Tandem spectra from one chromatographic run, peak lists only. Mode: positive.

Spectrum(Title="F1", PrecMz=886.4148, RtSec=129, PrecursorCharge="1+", ms2={195.1128: 6, 227.1026: 8, 245.1132: 8, 296.1245: 4, 296.1606: 4, 302.1350: 7, 324.1556: 30, 340.1880: 4, 409.2440: 8, 426.1979: 4, 437.2401: 16, 454.2300: 4, 472.2042: 3, 522.2195: 8, 551.2826: 8, 573.2892: 7, 635.3038: 5, 644.2870: 3, 652.3304: 3, 653.3142: 11, 670.3409: 100, 671.3445: 17})

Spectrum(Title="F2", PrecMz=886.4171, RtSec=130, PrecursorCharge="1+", ms2={155.0814: 7, 195.1126: 7, 227.1026: 10, 243.1334: 8, 245.1133: 30, 297.1556: 7, 302.1344: 31, 324.1553: 35, 341.1091: 7, 409.2450: 8, 426.1983: 11, 437.2390: 18, 454.1927: 9, 472.2064: 10, 522.2172: 7, 551.2818: 9, 557.2923: 7, 573.2878: 7, 644.2861: 11, 653.3153: 13, 670.3411: 100, 671.3438: 21})

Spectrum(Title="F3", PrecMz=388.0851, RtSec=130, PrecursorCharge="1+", ms2={110.0713: 9, 116.0165: 3, 116.0706: 3, 120.0113: 2, 120.0808: 4, 120.9954: 5, 129.1022: 8, 130.0499: 10, 133.0859: 4, 147.1127: 3, 162.0220: 100, 163.0256: 3, 183.1492: 5, 229.1548: 5, 239.1024: 3, 257.0267: 61, 258.0301: 5, 275.1235: 3, 283.0423: 6, 318.1566: 2, 336.1669: 2, 370.1764: 2})

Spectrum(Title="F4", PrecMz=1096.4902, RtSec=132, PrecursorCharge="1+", ms2={132.1018: 29, 229.1548: 54, 241.0817: 36, 243.1086: 36, 258.1085: 21, 337.1139: 23, 339.2029: 36, 351.1300: 18, 354.1412: 31, 355.1240: 19, 368.1566: 22, 369.1404: 67, 372.1519: 21, 386.1664: 20, 465.1729: 24, 466.1561: 28, 483.1834: 59, 500.2103: 35, 594.2159: 38, 611.2414: 100, 723.2579: 37, 740.2843: 76})

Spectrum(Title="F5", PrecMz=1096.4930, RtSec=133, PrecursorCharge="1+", ms2={132.1019: 28, 226.0819: 17, 229.1546: 50, 241.0820: 30, 243.1087: 42, 258.1082: 21, 339.2029: 40, 351.1300: 19, 354.1402: 31, 355.1246: 20, 368.1562: 24, 369.1406: 72, 372.1513: 16, 386.1666: 18, 465.1736: 21, 466.1558: 35, 483.1832: 59, 500.2095: 27, 594.2142: 32, 611.2419: 100, 723.2596: 33, 740.2853: 58})

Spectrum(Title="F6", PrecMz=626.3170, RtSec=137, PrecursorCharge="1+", ms2={116.0705: 12, 129.1022: 16, 169.0972: 14, 186.0875: 14, 200.1391: 11, 213.0868: 19, 228.1343: 20, 229.1546: 11, 263.1386: 10, 266.1133: 16, 283.1402: 23, 284.1241: 33, 353.1456: 9, 380.1564: 10, 381.1399: 26, 396.2242: 29, 398.1669: 100, 466.2298: 18, 483.2560: 21, 494.2249: 16, 511.2509: 79, 512.2556: 11})

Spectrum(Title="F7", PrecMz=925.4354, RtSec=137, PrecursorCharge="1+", ms2={129.1020: 1, 283.1396: 1, 284.1236: 2, 377.1459: 2, 397.1822: 2, 414.2346: 2, 415.1941: 3, 440.2260: 2, 495.1848: 4, 512.2096: 19, 513.2129: 2, 592.2363: 3, 663.2738: 1, 685.3636: 2, 794.3433: 3, 795.3277: 3, 810.4700: 1, 812.3522: 11, 813.3566: 2, 907.4286: 2, 908.4148: 2, 925.4370: 100})

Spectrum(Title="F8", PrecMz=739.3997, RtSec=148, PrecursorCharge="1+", ms2={155.0815: 12, 169.1335: 25, 173.0921: 20, 197.1284: 25, 215.1028: 6, 230.1136: 65, 254.1499: 34, 312.1552: 8, 314.1712: 10, 323.1714: 6, 339.1661: 11, 340.1509: 5, 411.2238: 27, 422.2404: 12, 426.2347: 100, 427.2382: 12, 450.2353: 6, 468.2453: 14, 510.2904: 5, 525.3026: 10, 539.3203: 6, 567.3133: 10})

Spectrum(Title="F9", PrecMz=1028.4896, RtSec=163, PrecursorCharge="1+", ms2={129.1022: 37, 186.1237: 36, 187.0713: 14, 244.0928: 27, 268.1292: 14, 297.1556: 10, 315.1656: 8, 325.1505: 22, 426.1979: 11, 454.1934: 23, 511.2144: 16, 518.2823: 12, 575.3038: 25, 621.2991: 14, 639.3096: 8, 750.3417: 26, 768.3523: 41, 769.3547: 9, 897.3944: 33, 898.3949: 8, 1010.4776: 12, 1028.4891: 100})

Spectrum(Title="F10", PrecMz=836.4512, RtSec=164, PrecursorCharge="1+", ms2={129.1022: 35, 226.1188: 2, 228.1707: 16, 229.1548: 4, 301.1506: 5, 325.1869: 4, 436.2554: 6, 511.2871: 5, 529.2979: 13, 530.3013: 2, 533.2717: 12, 534.2744: 2, 551.2822: 36, 552.2854: 5, 590.2930: 4, 608.3039: 15, 609.3076: 3, 628.3665: 3, 723.3682: 3, 818.4406: 12, 819.4431: 4, 836.4509: 100})

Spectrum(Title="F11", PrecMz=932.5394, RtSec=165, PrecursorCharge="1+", ms2={212.1031: 25, 228.1345: 20, 230.1133: 34, 242.1504: 26, 311.1721: 32, 313.2227: 25, 341.2188: 22, 384.1879: 98, 402.1982: 41, 424.2549: 23, 465.2461: 30, 483.2571: 100, 497.2712: 28, 501.2681: 49, 515.2837: 22, 596.3400: 51, 614.3521: 41, 653.3629: 32, 724.3976: 51, 742.4069: 45, 823.4662: 23, 841.4767: 29})

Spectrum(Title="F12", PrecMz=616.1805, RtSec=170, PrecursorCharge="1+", ms2={116.0706: 2, 120.0808: 2, 126.0549: 100, 127.0581: 5, 129.1021: 5, 144.0443: 58, 144.0654: 4, 145.0477: 3, 147.0553: 3, 162.0760: 7, 229.1545: 2, 241.0605: 7, 247.0534: 27, 248.0567: 2, 275.0484: 11, 340.0750: 7, 352.0748: 6, 370.0845: 2, 382.0849: 3, 402.1292: 11, 418.1064: 7, 436.1161: 3})

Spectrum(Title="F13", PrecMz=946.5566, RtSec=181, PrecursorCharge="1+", ms2={242.1498: 23, 313.1505: 26, 313.2229: 22, 325.1871: 31, 341.2186: 29, 343.1973: 25, 366.1773: 25, 384.1876: 94, 396.2245: 22, 402.1980: 48, 470.2603: 33, 479.2605: 35, 487.2870: 25, 497.2717: 100, 515.2822: 64, 610.3555: 35, 628.3668: 25, 667.3768: 29, 738.4136: 31, 756.4254: 26, 837.4811: 22, 855.4920: 24})

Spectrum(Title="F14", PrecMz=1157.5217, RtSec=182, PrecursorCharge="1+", ms2={256.1443: 12, 283.1400: 9, 284.1237: 5, 284.1393: 24, 341.1608: 13, 368.2291: 5, 381.1405: 5, 396.2241: 14, 398.1668: 23, 428.1927: 12, 466.2296: 5, 483.2557: 8, 494.2234: 6, 497.2138: 5, 511.2509: 29, 515.2244: 7, 550.2259: 6, 629.2675: 10, 630.2517: 18, 647.2783: 100, 648.2809: 15, 760.3619: 9})

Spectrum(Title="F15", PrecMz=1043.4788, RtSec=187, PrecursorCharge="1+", ms2={125.0709: 6, 256.1443: 17, 266.1135: 6, 283.1399: 14, 284.1236: 10, 284.1388: 47, 341.1606: 13, 368.2293: 5, 381.1402: 9, 396.2241: 19, 398.1668: 46, 410.1821: 6, 428.1926: 16, 436.1828: 8, 466.2292: 8, 483.2560: 10, 494.2242: 11, 511.2508: 44, 515.2248: 12, 533.2351: 100, 534.2381: 12, 646.3193: 11})

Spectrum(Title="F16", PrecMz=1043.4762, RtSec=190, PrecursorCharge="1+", ms2={125.0709: 6, 169.0973: 7, 213.0867: 7, 245.1123: 8, 256.1443: 18, 266.1131: 6, 283.1401: 15, 284.1241: 11, 284.1393: 42, 341.1608: 12, 381.1404: 7, 396.2243: 18, 398.1667: 46, 428.1923: 13, 436.1826: 10, 483.2558: 8, 494.2242: 11, 511.2511: 44, 515.2251: 15, 533.2353: 100, 534.2389: 14, 646.3182: 11})

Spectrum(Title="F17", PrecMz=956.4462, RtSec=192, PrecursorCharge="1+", ms2={169.0972: 7, 228.1346: 8, 256.1442: 21, 266.1128: 11, 283.1400: 22, 284.1238: 15, 284.1394: 68, 341.1610: 16, 349.1508: 13, 353.1463: 8, 368.2289: 7, 381.1400: 11, 396.2244: 28, 398.1671: 78, 446.2035: 100, 447.2072: 10, 466.2287: 14, 483.2565: 19, 494.2247: 13, 511.2509: 74, 512.2549: 10, 559.2874: 8})

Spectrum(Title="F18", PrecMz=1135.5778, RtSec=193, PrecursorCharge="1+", ms2={191.0662: 1, 222.2184: 1, 237.8201: 2, 327.3423: 1, 372.1182: 1, 377.2659: 1, 415.1941: 2, 512.2095: 14, 584.6476: 2, 674.4383: 2, 683.5983: 1, 780.6085: 2, 794.3461: 2, 890.3908: 2, 901.5482: 2, 907.4337: 2, 1022.4924: 4, 1135.5736: 100})

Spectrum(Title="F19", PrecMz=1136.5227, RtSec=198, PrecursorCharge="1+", ms2={155.0814: 11, 186.1236: 5, 201.1233: 7, 284.1240: 62, 312.1552: 10, 369.2131: 21, 397.2082: 69, 429.2351: 9, 449.2013: 6, 468.2814: 15, 478.2665: 7, 496.2766: 39, 527.2122: 6, 542.3182: 6, 593.2936: 7, 610.3198: 14, 625.3188: 14, 709.3885: 11, 807.4251: 10, 825.4352: 100, 826.4388: 15, 923.4120: 23})

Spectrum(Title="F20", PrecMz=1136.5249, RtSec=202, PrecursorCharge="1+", ms2={155.0814: 12, 201.1232: 7, 214.1182: 7, 284.1242: 60, 312.1551: 11, 369.2130: 27, 383.1938: 7, 397.2082: 81, 429.2341: 10, 468.2809: 14, 478.2662: 9, 480.2086: 7, 496.2764: 42, 548.2703: 8, 593.2932: 9, 610.3181: 11, 625.3183: 18, 709.3873: 12, 807.4279: 6, 825.4351: 100, 826.4373: 15, 923.4140: 26})

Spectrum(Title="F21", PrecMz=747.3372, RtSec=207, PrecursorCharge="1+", ms2={101.1073: 2, 116.0705: 3, 120.0808: 2, 129.1021: 24, 130.0860: 3, 136.0756: 2, 147.1127: 14, 209.1285: 3, 217.1336: 3, 226.1549: 33, 227.1391: 3, 232.0631: 2, 244.1654: 100, 245.1280: 3, 245.1690: 8, 329.1164: 6, 357.1113: 37, 391.2336: 3, 488.2855: 7, 504.1800: 4, 619.3257: 4, 747.3375: 58})

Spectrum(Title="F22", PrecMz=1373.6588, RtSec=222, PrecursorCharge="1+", ms2={120.0808: 5, 167.0814: 10, 195.0762: 5, 212.1029: 40, 229.1547: 100, 314.1499: 4, 343.1973: 6, 419.1920: 6, 440.2501: 40, 470.2040: 6, 498.1963: 5, 516.2075: 10, 534.2190: 29, 553.3330: 7, 605.2579: 7, 647.3051: 7, 730.3466: 6, 803.3191: 5, 821.3287: 9, 906.4190: 6, 916.4051: 11, 934.4141: 16})

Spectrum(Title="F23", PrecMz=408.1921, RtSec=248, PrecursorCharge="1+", ms2={136.0758: 1, 274.1338: 16, 275.1373: 2, 408.1918: 100})

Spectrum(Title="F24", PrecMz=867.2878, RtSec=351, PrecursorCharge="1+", ms2={103.0543: 1, 105.0699: 100, 106.0733: 3, 111.0440: 1, 119.0491: 3, 121.0648: 29, 122.0680: 2, 127.0389: 1, 129.0547: 4, 144.0444: 69, 145.0477: 3, 147.0650: 8, 247.0535: 2, 263.0908: 1, 267.1225: 9, 275.0485: 2, 369.1696: 1, 387.1800: 12, 388.1833: 1, 409.1621: 1})

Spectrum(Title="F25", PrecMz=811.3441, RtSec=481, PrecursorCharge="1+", ms2={100.0758: 1, 127.0865: 2, 145.0972: 2, 339.0295: 1, 367.2952: 3, 399.0512: 66, 400.0540: 7, 401.0668: 3, 417.0616: 2, 427.0461: 14, 428.0498: 2, 440.0778: 2, 445.0567: 100, 446.0594: 12, 486.0836: 1, 666.2713: 2, 793.3343: 2, 811.3448: 23})

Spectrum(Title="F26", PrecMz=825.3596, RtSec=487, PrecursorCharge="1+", ms2={127.0866: 2, 145.0971: 3, 338.0217: 1, 339.0300: 2, 340.0378: 1, 355.0246: 1, 357.0388: 1, 367.2957: 3, 413.0669: 71, 414.0697: 7, 415.0825: 4, 431.0769: 2, 441.0616: 14, 442.0657: 2, 454.0936: 1, 459.0724: 100, 460.0751: 13, 565.5182: 2, 680.2867: 2, 681.2859: 1, 807.3483: 1, 825.3606: 24})

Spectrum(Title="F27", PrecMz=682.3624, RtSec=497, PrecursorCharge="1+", ms2={123.0418: 6, 123.0804: 4, 197.0784: 2, 209.0787: 2, 337.0223: 2, 393.0862: 3, 396.0934: 2, 469.1177: 2, 525.1801: 26, 526.1828: 4, 527.1865: 6, 528.1885: 11, 529.1906: 3, 581.2429: 100, 582.2454: 17, 583.2491: 16, 584.2516: 34, 585.2535: 8, 637.3056: 49, 638.3087: 11, 640.3141: 7, 641.3152: 3})

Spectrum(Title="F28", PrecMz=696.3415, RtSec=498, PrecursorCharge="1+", ms2={337.0236: 2, 393.0862: 3, 469.1176: 2, 525.1801: 31, 526.1834: 5, 581.2429: 100, 582.2462: 20, 637.3054: 28, 638.3087: 7})

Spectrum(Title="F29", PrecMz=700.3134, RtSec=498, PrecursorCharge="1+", ms2={659.2872: 100, 660.2903: 22, 700.3137: 18})

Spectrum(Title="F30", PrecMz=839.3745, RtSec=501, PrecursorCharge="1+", ms2={123.0413: 1, 123.0800: 1, 127.0864: 2, 145.0967: 2, 338.0209: 1, 339.0289: 2, 355.0248: 1, 395.3266: 3, 399.0511: 65, 400.0541: 7, 401.0660: 3, 417.0623: 2, 427.0460: 12, 428.0491: 2, 443.0618: 1, 445.0565: 100, 446.0595: 11, 459.0718: 1, 579.5341: 3, 694.3046: 2, 821.3657: 2, 839.3758: 25})

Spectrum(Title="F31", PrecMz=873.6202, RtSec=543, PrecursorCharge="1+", ms2={123.0415: 1, 315.1567: 3, 441.2105: 1, 441.2975: 93, 442.3007: 11, 455.3131: 100, 456.3161: 13, 482.3246: 4, 496.3402: 3, 497.3419: 1})

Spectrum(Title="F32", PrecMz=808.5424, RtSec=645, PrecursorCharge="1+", ms2={103.0129: 2, 123.0417: 2, 158.9642: 4, 181.9953: 100, 182.9991: 3, 209.0786: 2, 223.0215: 1, 226.9515: 13, 240.9671: 2, 294.9384: 2, 317.2068: 7, 331.2219: 5, 331.9187: 3, 378.3460: 2, 457.2688: 3, 465.2354: 5, 479.2507: 4, 522.2921: 3, 536.3101: 4, 751.4855: 24, 752.4886: 5, 808.5434: 86})

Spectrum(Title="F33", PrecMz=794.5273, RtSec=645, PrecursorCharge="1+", ms2={123.0415: 3, 132.9873: 2, 158.9637: 2, 166.0214: 3, 181.9952: 100, 182.9990: 2, 197.0784: 1, 200.0060: 2, 223.0216: 2, 226.9514: 9, 240.0375: 2, 240.9669: 4, 317.2062: 13, 317.9039: 2, 318.2100: 2, 443.2547: 2, 465.2354: 11, 466.2398: 2, 522.2936: 6, 737.4696: 22, 738.4716: 6, 794.5279: 81})

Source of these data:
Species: Streptomyces sp.
Instrument: Q Exactive
Method: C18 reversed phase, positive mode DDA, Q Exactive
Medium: ISP-2 agar
Time: 14 days
Material: culture extract
Extract: methanol
Study: 100 actinobacteria strains in ISP-2 media
Keywords: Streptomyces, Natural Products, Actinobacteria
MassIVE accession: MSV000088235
